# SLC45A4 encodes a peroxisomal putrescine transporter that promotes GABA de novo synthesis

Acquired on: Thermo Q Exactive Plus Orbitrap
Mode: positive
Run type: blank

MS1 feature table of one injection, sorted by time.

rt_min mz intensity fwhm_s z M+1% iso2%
5.78 237.944 4.7e4 102 - - -
5.78 342.034 3.9e4 96 - - -
5.78 83.050 3.3e4 162 - - -
5.78 240.986 2.3e4 10 - - -
5.79 252.143 2.7e4 10 - - -
5.79 196.918 2.5e4 9 - - -
5.79 341.941 2.2e4 3 - - -
5.80 94.071 2.6e4 4 - - -
5.80 240.975 2.3e4 8 - - -
5.80 295.158 2.2e4 5 - - -
5.80 164.128 4.3e4 10 - - -
5.80 225.997 3.6e4 47 - - -
5.81 164.115 2.6e4 49 - - -
5.81 173.128 2.6e4 57 - - -
5.82 165.001 5.0e4 101 - - -
5.83 441.004 3.0e4 18 - - -
5.83 422.289 2.5e4 14 - - -
5.83 344.013 2.4e4 16 - - -
5.83 344.227 2.3e4 5 - - -
5.84 185.049 3.9e4 96 - - -
5.84 202.019 3.7e4 100 - - -
5.84 215.157 2.9e4 58 - - -
5.84 229.198 2.8e4 7 - - -
5.84 210.133 2.1e4 3 - - -
5.84 300.023 4.7e4 98 - - -
5.84 449.337 2.1e4 2 - - -
5.85 128.954 2.7e4 21 - - -
5.85 343.009 2.5e4 4 - - -
5.85 240.019 2.3e4 4 - - -
5.86 316.226 2.7e4 37 - - -
5.86 125.028 2.6e4 19 - - -
5.86 299.986 2.4e4 3 - - -
5.86 180.159 2.2e4 3 - - -
5.86 193.002 2.2e4 3 - - -
5.86 203.056 2.7e4 7 - - -
5.87 141.138 4.1e4 113 - - -
5.87 183.011 2.8e4 20 - - -
5.87 229.235 2.6e4 4 - - -
5.87 240.975 2.5e4 2 - - -
5.87 151.123 2.1e4 3 - - -
5.88 324.041 5.2e4 71 - - -
5.88 239.665 3.2e4 25 - - -
5.88 186.148 2.3e4 6 - - -
5.89 161.096 2.6e4 5 - - -
5.89 80.989 2.6e4 23 - - -
5.89 196.918 2.2e4 5 - - -
5.89 256.984 2.1e4 2 - - -
5.89 158.117 2.9e4 55 - - -
5.89 240.143 2.7e4 4 - - -
5.89 131.082 2.6e4 7 - - -
5.89 195.031 2.4e4 4 - - -
5.89 311.020 2.1e4 6 - - -
5.90 167.154 3.1e4 55 - - -
5.90 202.143 2.3e4 8 - - -
5.90 214.987 3.2e4 9 - - -
5.90 316.985 3.0e4 52 - - -
5.90 257.959 2.9e4 21 - - -
5.90 285.188 2.4e4 3 - - -
5.90 266.174 2.4e4 10 - - -
5.91 144.102 2.3e4 3 - - -
5.91 228.159 2.2e4 5 - - -
5.92 135.080 2.9e4 7 - - -
5.92 179.128 2.7e4 13 - - -
5.92 365.135 2.7e4 5 - - -
5.92 356.990 3.8e4 72 - - -
5.92 323.991 3.1e4 14 - - -
5.92 306.263 2.4e4 13 - - -
5.92 112.076 2.3e4 7 - - -
5.93 283.015 3.5e4 38 - - -
5.93 114.066 2.7e4 8 - - -
5.93 267.171 2.2e4 6 - - -
5.93 299.109 2.1e4 4 - - -
5.93 332.990 3.2e4 65 - - -
5.93 142.086 2.4e4 14 - - -
5.93 85.042 2.2e4 3 - - -
5.94 241.016 3.0e4 22 - - -
5.94 117.066 2.2e4 5 - - -
5.95 205.998 4.4e4 99 - - -
5.95 240.986 2.5e4 11 - - -
5.95 75.100 3.2e4 71 - - -
5.95 367.237 2.5e4 2 - - -
5.95 152.128 2.4e4 3 - - -
5.95 240.975 2.3e4 7 - - -
5.96 125.028 2.5e4 10 - - -
5.96 249.169 2.1e4 4 - - -
5.96 244.066 3.9e4 82 - - -
5.96 329.243 2.8e4 23 - - -
5.96 82.998 2.4e4 10 - - -
5.96 155.118 2.4e4 2 - - -
5.96 91.055 2.2e4 4 - - -
5.97 344.227 2.4e4 4 - - -
5.97 237.196 2.2e4 6 - - -
5.98 207.078 4.4e4 39 - - -
5.98 95.061 2.4e4 4 - - -
5.99 112.095 3.5e4 161 - - -
5.99 203.056 2.7e4 6 - - -
5.99 123.040 2.2e4 4 - - -
5.99 243.083 2.3e4 6 - - -
5.99 128.071 2.3e4 6 - - -
6.00 159.185 3.2e4 92 - - -
6.00 115.619 2.4e4 4 - - -
6.01 218.984 2.4e4 5 - - -
6.01 218.154 2.2e4 5 - - -
6.02 229.198 2.9e4 13 - - -
6.02 238.179 2.9e4 3 - - -
6.02 167.964 5.1e4 95 - - -
6.02 320.895 2.9e4 23 - - -
6.02 422.289 2.6e4 6 - - -
6.02 229.235 2.5e4 11 - - -
6.03 117.087 2.4e4 3 - - -
6.03 235.012 2.3e4 4 - - -
6.04 355.905 3.2e4 66 - - -
6.04 144.102 2.8e4 39 - - -
6.04 196.918 2.6e4 5 - - -
6.04 234.169 2.5e4 10 - - -
6.04 214.987 2.3e4 3 - - -
6.04 214.180 2.1e4 4 - - -
6.04 154.134 2.1e4 4 - - -
6.04 207.992 5.1e4 97 - - -
6.04 449.336 2.4e4 10 - - -
6.04 356.965 2.2e4 7 - - -
6.04 157.083 2.1e4 5 - - -
6.05 254.159 2.6e4 4 - - -
6.05 142.122 2.5e4 4 - - -
6.05 138.055 2.7e4 7 - - -
6.05 94.071 2.4e4 13 - - -
6.05 295.158 2.3e4 6 - - -
6.06 311.020 2.6e4 7 - - -
6.07 119.126 2.7e4 6 - - -
6.07 367.237 2.6e4 7 - - -
6.07 148.097 2.2e4 8 - - -
6.07 109.101 2.4e4 3 - - -
6.07 112.076 2.2e4 8 - - -
6.08 149.013 2.9e4 10 - - -
6.08 143.018 2.7e4 52 - - -
6.08 107.071 2.7e4 34 - - -
6.09 101.108 3.0e4 32 - - -
6.10 84.064 2.2e4 3 - - -
6.11 88.051 3.5e4 35 - - -
6.11 82.998 2.3e4 3 - - -
6.11 267.171 2.3e4 6 - - -
6.12 166.048 3.6e4 3 - - -
6.12 179.128 2.7e4 9 - - -
6.12 116.126 2.5e4 17 - - -
6.12 235.012 2.3e4 2 - - -
6.12 240.144 2.2e4 8 - - -
6.12 183.102 2.1e4 10 - - -
6.12 270.279 2.1e4 7 - - -
6.13 239.665 3.1e4 19 - - -
6.13 338.341 2.3e4 12 - - -
6.13 228.971 2.7e4 13 - - -
6.13 125.028 2.4e4 5 - - -
6.14 296.206 2.4e4 5 - - -
6.14 237.169 2.1e4 8 - - -
6.15 117.066 2.8e4 4 - - -
6.15 131.082 2.2e4 9 - - -
6.15 243.083 2.2e4 9 - - -
6.15 326.021 2.4e4 2 - - -
6.16 254.159 2.4e4 4 - - -
6.16 174.112 2.1e4 11 - - -
6.17 237.196 2.7e4 21 - - -
6.17 80.989 2.2e4 9 - - -
6.17 365.135 2.2e4 3 - - -
6.18 114.066 2.7e4 8 - - -
6.18 187.107 2.5e4 5 - - -
6.18 285.188 2.4e4 23 - - -
6.18 310.201 2.4e4 15 - - -
6.18 182.991 3.3e4 83 - - -
6.18 185.080 2.2e4 3 - - -
6.19 214.987 2.7e4 7 - - -
6.19 180.102 2.6e4 5 - - -
6.19 278.955 4.3e4 12 - - -
6.20 286.248 2.3e4 3 - - -
6.20 210.149 2.2e4 3 - - -
6.21 172.169 2.9e4 21 - - -
6.21 152.070 2.5e4 13 - - -
6.22 354.941 3.8e4 19 - - -
6.22 117.066 2.6e4 2 - - -
6.22 91.055 2.2e4 4 - - -
6.23 84.064 2.1e4 5 - - -
6.24 142.086 3.0e4 10 - - -
6.24 197.008 2.4e4 6 - - -
6.24 91.053 3.0e4 49 - - -
6.24 267.171 2.5e4 7 - - -
6.25 162.005 2.7e4 14 - - -
6.25 251.046 2.4e4 23 - - -
6.25 140.999 2.4e4 4 - - -
6.25 162.907 2.5e4 5 - - -
6.25 193.002 2.5e4 3 - - -
6.26 156.149 3.9e4 132 - - -
6.26 180.102 2.4e4 3 - - -
6.26 481.980 2.3e4 9 - - -
6.27 98.060 2.6e4 12 - - -
6.27 244.263 2.2e4 6 - - -
6.27 164.115 2.9e4 20 - - -
6.27 382.014 2.4e4 7 - - -
6.27 229.235 2.4e4 7 - - -
6.27 125.028 2.3e4 7 - - -
6.28 449.336 2.3e4 7 - - -
6.28 222.965 2.2e4 7 - - -
6.28 248.169 3.9e4 77 - - -
6.28 184.024 2.9e4 32 - - -
6.28 286.201 2.1e4 11 - - -
6.29 244.133 3.4e4 96 - - -
6.29 239.665 3.2e4 39 - - -
6.29 80.050 2.9e4 61 - - -
6.29 98.097 2.8e4 13 - - -
6.29 237.169 2.4e4 3 - - -
6.29 249.169 2.3e4 4 - - -
6.29 254.159 2.2e4 3 - - -
6.29 117.139 2.2e4 1 - - -
6.29 240.019 2.2e4 2 - - -
6.29 324.987 2.2e4 4 - - -
6.29 167.118 2.1e4 4 - - -
6.30 184.061 2.6e4 5 - - -
6.30 112.076 2.5e4 11 - - -
6.30 207.027 2.5e4 7 - - -
6.30 196.004 2.3e4 3 - - -
6.30 95.061 2.3e4 10 - - -
6.30 225.997 2.2e4 10 - - -
6.30 239.927 3.9e4 117 - - -
6.30 240.144 2.2e4 3 - - -
6.30 218.154 2.2e4 3 - - -
6.31 368.264 3.1e4 27 - - -
6.31 184.056 2.4e4 8 - - -
6.31 197.008 2.4e4 1 - - -
6.31 204.053 3.8e4 99 - - -
6.31 155.118 2.2e4 5 - - -
6.31 152.128 2.1e4 7 - - -
6.32 128.071 2.9e4 23 - - -
6.32 209.153 2.5e4 26 - - -
6.32 296.206 2.4e4 14 - - -
6.32 149.013 2.4e4 8 - - -
6.33 438.967 2.1e4 4 - - -
6.33 174.112 2.1e4 4 - - -
6.33 114.066 2.6e4 7 - - -
6.34 214.987 2.8e4 2 - - -
6.34 173.128 2.8e4 27 - - -
6.34 117.139 2.5e4 6 - - -
6.34 142.123 2.4e4 3 - - -
6.34 155.106 2.3e4 5 - - -
6.34 323.189 2.2e4 6 - - -
6.35 179.128 2.7e4 20 - - -
6.35 311.020 3.1e4 59 - - -
6.35 115.076 2.9e4 50 - - -
6.35 165.091 2.8e4 28 - - -
6.35 266.196 2.5e4 13 - - -
6.35 85.042 2.3e4 7 - - -
6.35 240.986 2.2e4 9 - - -
6.35 117.087 2.2e4 5 - - -
6.36 203.056 2.7e4 9 - - -
6.36 218.984 2.4e4 15 - - -
6.36 82.998 2.3e4 10 - - -
6.36 181.982 2.2e4 3 - - -
6.37 210.133 2.9e4 12 - - -
6.38 408.285 2.6e4 16 - - -
6.38 337.104 2.2e4 2 - - -
6.38 316.226 2.8e4 40 - - -
6.39 264.976 3.5e4 92 - - -
6.39 320.896 2.1e4 4 - - -
6.39 249.169 2.4e4 6 - - -
6.39 228.160 2.4e4 3 - - -
6.39 95.061 2.3e4 5 - - -
6.41 225.196 2.9e4 65 - - -
6.41 257.959 2.9e4 30 - - -
6.41 157.170 3.0e4 21 - - -
6.41 101.108 2.8e4 25 - - -
6.41 266.174 2.7e4 9 - - -
6.41 94.071 2.7e4 37 - - -
6.41 240.019 2.4e4 7 - - -
6.42 229.235 2.4e4 6 - - -
6.42 274.975 2.3e4 17 - - -
6.42 344.227 2.9e4 27 - - -
6.42 283.015 2.5e4 10 - - -
6.42 229.068 2.3e4 5 - - -
6.42 441.981 2.2e4 3 - - -
6.43 181.133 2.7e4 3 - - -
6.44 119.126 3.1e4 35 - - -
6.44 481.980 2.3e4 5 - - -
6.44 432.387 2.5e4 20 - - -
6.44 138.055 2.4e4 8 - - -
6.44 185.117 2.3e4 2 - - -
6.45 148.097 2.3e4 5 - - -
6.45 125.028 2.4e4 7 - - -
6.45 196.004 2.1e4 3 - - -
6.46 117.066 3.0e4 26 - - -
6.46 382.014 2.7e4 10 - - -
6.46 142.086 2.7e4 12 - - -
6.46 214.987 2.7e4 5 - - -
6.47 120.070 3.2e4 7 - - -
6.47 197.008 3.0e4 20 - - -
6.47 344.013 2.7e4 35 - - -
6.47 140.999 2.3e4 4 - - -
6.47 176.023 2.3e4 4 - - -
6.47 155.154 3.0e4 51 - - -
6.47 152.070 2.3e4 16 - - -
6.47 174.112 2.1e4 6 - - -
6.48 117.139 2.3e4 8 - - -
6.48 257.959 2.1e4 3 - - -
6.48 130.123 2.9e4 9 - - -
6.49 218.154 2.3e4 11 - - -
6.49 184.061 2.3e4 15 - - -
6.50 112.076 2.3e4 7 - - -
6.50 356.965 2.3e4 13 - - -
6.50 201.996 3.3e4 33 - - -
6.51 210.133 2.9e4 6 - - -
6.51 310.201 2.8e4 26 - - -
6.51 95.061 2.4e4 16 - - -
6.51 240.986 2.3e4 7 - - -
6.51 116.126 2.2e4 13 - - -
6.51 161.096 2.2e4 3 - - -
6.52 155.106 2.4e4 24 - - -
6.52 295.157 2.3e4 7 - - -
6.52 80.989 2.2e4 9 - - -
6.53 309.041 4.7e4 86 - - -
6.53 238.180 2.4e4 6 - - -
6.53 180.102 2.2e4 5 - - -
6.53 282.030 4.3e4 101 - - -
6.53 382.014 2.5e4 15 - - -
6.53 142.123 2.4e4 10 - - -
6.53 235.012 2.1e4 4 - - -
6.54 210.148 2.4e4 7 - - -
6.54 152.128 2.3e4 6 - - -
6.55 181.133 2.5e4 8 - - -
6.55 214.180 2.1e4 5 - - -
6.55 267.171 2.3e4 15 - - -
6.55 257.959 2.3e4 3 - - -
6.55 117.087 2.1e4 2 - - -
6.56 180.159 2.3e4 5 - - -
6.56 112.087 2.2e4 4 - - -
6.58 205.993 2.5e4 7 - - -
6.58 91.053 3.0e4 22 - - -
6.58 222.965 2.5e4 4 - - -
6.59 481.980 2.4e4 10 - - -
6.59 283.015 2.3e4 6 - - -
6.59 228.159 2.2e4 2 - - -
6.59 138.055 2.5e4 7 - - -
6.59 266.174 2.4e4 11 - - -
6.59 82.998 2.4e4 20 - - -
6.59 98.097 2.2e4 3 - - -
6.59 449.336 2.1e4 4 - - -
6.60 424.024 3.6e4 97 - - -
6.60 348.038 2.7e4 6 - - -
6.60 187.107 2.1e4 4 - - -
6.60 172.169 2.1e4 5 - - -
6.61 249.001 2.7e4 19 - - -
6.61 157.083 2.3e4 4 - - -
6.61 107.967 2.3e4 3 - - -
6.61 183.101 2.1e4 6 - - -
6.62 465.001 3.6e4 82 - - -
6.62 265.955 3.5e4 21 - - -
6.62 422.289 3.2e4 43 - - -
6.62 441.004 3.1e4 45 - - -
6.62 135.080 2.9e4 55 - - -
6.62 125.028 2.7e4 28 - - -
6.62 338.341 2.6e4 16 - - -
6.63 344.983 3.8e4 23 - - -
6.63 263.985 2.6e4 20 - - -
6.63 147.162 3.3e4 75 - - -
6.63 420.278 2.8e4 43 - - -
6.63 278.954 2.7e4 7 - - -
6.63 337.104 2.6e4 21 - - -
6.63 306.028 2.6e4 23 - - -
6.63 367.237 2.4e4 12 - - -
6.63 148.097 2.3e4 2 - - -
6.63 332.990 2.3e4 3 - - -
6.64 320.895 4.2e4 20 - - -
6.64 162.907 4.0e4 22 - - -
6.64 181.982 3.2e4 37 - - -
6.64 210.148 2.5e4 3 - - -
6.64 197.960 2.4e4 14 - - -
6.64 323.189 2.3e4 12 - - -
6.64 408.285 2.2e4 4 - - -
6.65 142.134 3.6e4 93 - - -
6.65 239.977 3.0e4 14 - - -
6.65 225.997 2.9e4 33 - - -
6.65 302.973 2.9e4 15 - - -
6.65 502.972 2.3e4 4 - - -
6.66 378.959 2.2e4 5 - - -
6.66 362.982 2.9e4 16 - - -
6.67 240.999 4.2e4 114 - - -
6.67 209.153 2.4e4 11 - - -
6.67 338.341 2.3e4 7 - - -
6.68 165.091 2.4e4 7 - - -
6.68 180.102 2.2e4 3 - - -
6.68 389.015 2.1e4 5 - - -
6.68 112.087 2.1e4 4 - - -
6.69 127.123 4.6e4 94 - - -
6.69 207.027 3.7e4 40 - - -
6.69 181.133 2.8e4 20 - - -
6.69 324.987 2.7e4 8 - - -
6.70 233.078 3.0e4 32 - - -
6.70 98.097 2.4e4 6 - - -
6.70 296.206 2.2e4 8 - - -
6.70 183.011 2.8e4 22 - - -
6.71 251.046 2.6e4 10 - - -
6.71 356.990 2.2e4 5 - - -
6.71 85.042 2.1e4 5 - - -
6.72 98.060 2.7e4 26 - - -
6.72 138.055 2.3e4 7 - - -
